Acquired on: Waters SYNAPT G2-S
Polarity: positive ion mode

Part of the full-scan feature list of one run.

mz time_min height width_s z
403.143 8.65 6.1e2 27 -
544.161 8.65 5.6e2 24 -
568.384 8.66 1.1e3 17 -
359.097 8.66 9.2e2 7 -
473.127 8.66 7.0e2 17 -
369.158 8.66 6.7e2 16 -
462.180 8.66 6.3e2 14 -
520.232 8.66 5.6e2 10 -
233.044 8.66 5.6e2 12 -
331.129 8.66 5.4e2 10 -
980.273 8.66 5.3e2 4 -
452.196 8.66 5.2e2 6 -
483.247 8.67 8.5e2 35 -
224.124 8.67 5.7e2 11 -
341.088 8.67 5.6e2 5 -
251.035 8.68 6.6e2 29 -
277.114 8.68 5.7e2 28 -
471.171 8.70 6.7e2 35 -
347.125 8.70 6.4e2 14 -
510.239 8.70 5.3e2 13 -
313.132 8.70 5.1e2 5 -
326.372 8.70 8.1e2 21 -
476.196 8.70 6.6e2 16 -
721.492 8.70 5.6e2 14 -
508.229 8.70 4.9e2 23 -
440.195 8.72 9.1e2 14 -
236.088 8.72 6.3e2 16 -
479.198 8.72 6.2e2 8 -
381.161 8.72 5.0e2 3 -
527.272 8.73 1.0e3 29 1
195.118 8.73 9.6e2 14 -
183.081 8.73 7.8e2 34 -
206.991 8.73 7.5e2 7 -
59.060 8.73 7.5e2 16 -
572.222 8.73 7.3e2 8 -
163.072 8.73 6.2e2 11 -
467.223 8.73 6.1e2 16 -
332.109 8.73 5.6e2 44 -
480.205 8.73 5.6e2 14 -
366.152 8.73 5.5e2 3 -
